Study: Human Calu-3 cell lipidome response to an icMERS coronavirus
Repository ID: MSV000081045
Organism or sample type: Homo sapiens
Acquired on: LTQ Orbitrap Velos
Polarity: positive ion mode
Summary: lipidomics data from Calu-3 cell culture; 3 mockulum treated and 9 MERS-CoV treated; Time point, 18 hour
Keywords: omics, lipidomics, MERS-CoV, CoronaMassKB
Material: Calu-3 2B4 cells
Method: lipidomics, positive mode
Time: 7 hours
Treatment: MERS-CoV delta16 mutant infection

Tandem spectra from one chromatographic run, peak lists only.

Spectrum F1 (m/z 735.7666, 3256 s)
|m/z|intensity|
|:---|:---|
|369.4129|1.00|
|376.2685|0.21|
|350.2743|0.15|
|387.3084|0.08|
|718.5840|0.06|
|361.2906|0.05|
|184.0375|0.01|
|370.1719|0.01|
|378.2870|0.01|

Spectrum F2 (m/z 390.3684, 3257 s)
|m/z|intensity|
|:---|:---|
|390.3700|1.00|
|292.2988|0.47|
|330.9579|0.02|
|206.0680|0.01|
|277.9973|0.01|
|177.0090|0.01|
|129.1011|0.01|
|97.0669|0.01|

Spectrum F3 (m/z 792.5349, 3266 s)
|m/z|intensity|
|:---|:---|
|651.6465|1.00|
|184.0532|0.26|
|607.7134|0.12|
|606.7263|0.06|
|652.2576|0.03|
|605.7281|0.02|
|185.0482|0.01|

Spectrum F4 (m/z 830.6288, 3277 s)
|m/z|intensity|
|:---|:---|
|647.4987|1.00|
|146.9814|0.34|
|184.0728|0.23|
|625.5169|0.17|
|771.4904|0.16|
|246.0884|0.08|
|247.0916|0.04|
|341.3035|0.03|
|515.2515|0.02|
|487.2204|0.02|

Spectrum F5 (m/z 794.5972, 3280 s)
|m/z|intensity|
|:---|:---|
|184.0296|1.00|
|735.5830|0.49|
|185.0162|0.17|
|611.6169|0.10|
|652.6729|0.05|
|653.6743|0.03|
|185.9738|0.02|
|736.1895|0.02|

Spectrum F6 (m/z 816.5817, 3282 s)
|m/z|intensity|
|:---|:---|
|757.5604|1.00|
|183.9588|0.93|
|756.6181|0.67|
|631.6503|0.55|
|550.3690|0.13|
|675.6262|0.10|
|605.6130|0.10|
|718.5541|0.06|
|755.6703|0.05|
|773.6003|0.05|
|758.2145|0.03|
|630.8038|0.03|
|633.5477|0.02|
|674.6997|0.02|

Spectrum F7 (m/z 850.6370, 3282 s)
|m/z|intensity|
|:---|:---|
|651.5298|1.00|
|184.0728|0.76|
|222.0130|0.70|
|146.9811|0.41|
|585.4838|0.35|
|629.5447|0.24|
|262.0495|0.20|
|148.1119|0.17|
|729.4846|0.17|
|709.4893|0.16|
|749.5038|0.15|
|768.5443|0.13|
|563.4989|0.13|
|341.3040|0.10|

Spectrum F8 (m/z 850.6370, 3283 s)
|m/z|intensity|
|:---|:---|
|651.6409|1.00|
|768.6492|0.14|
|749.6171|0.09|
|729.6292|0.08|
|792.7024|0.07|
|665.7117|0.07|
|752.7239|0.05|
|791.6429|0.05|
|832.8151|0.04|
|763.6355|0.03|
|566.3380|0.03|
|709.6854|0.02|
|629.7493|0.02|
|730.6312|0.02|

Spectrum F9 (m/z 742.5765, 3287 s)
|m/z|intensity|
|:---|:---|
|601.6299|1.00|
|184.0370|0.31|
|682.6156|0.27|
|683.5955|0.12|
|681.7015|0.03|
|476.4185|0.02|

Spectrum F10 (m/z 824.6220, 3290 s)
|m/z|intensity|
|:---|:---|
|639.6382|1.00|
|766.6434|0.75|
|625.6564|0.49|
|184.0639|0.39|
|742.7167|0.18|
|765.6443|0.17|
|806.8242|0.14|
|723.6656|0.12|
|185.0453|0.11|
|726.7448|0.10|
|764.6028|0.09|
|638.7011|0.07|
|186.1000|0.05|
|683.6649|0.04|

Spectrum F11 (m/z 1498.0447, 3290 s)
|m/z|intensity|
|:---|:---|
|766.6229|1.00|
|732.7034|0.68|
|731.6311|0.34|
|949.7457|0.34|
|950.7501|0.33|
|749.5687|0.29|
|767.6765|0.29|
|780.6468|0.21|
|750.6678|0.13|
|748.5992|0.12|
|746.6675|0.09|
|949.0237|0.07|
|792.7483|0.06|
|364.4199|0.06|

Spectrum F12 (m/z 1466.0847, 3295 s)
|m/z|intensity|
|:---|:---|
|732.6421|1.00|
|734.6479|0.97|
|719.6740|0.63|
|747.6412|0.54|
|918.6661|0.50|
|718.6074|0.44|
|720.6746|0.43|
|748.7607|0.42|
|917.6841|0.41|
|746.6330|0.40|
|735.6483|0.38|
|731.7079|0.33|
|733.9379|0.14|
|1407.3096|0.10|
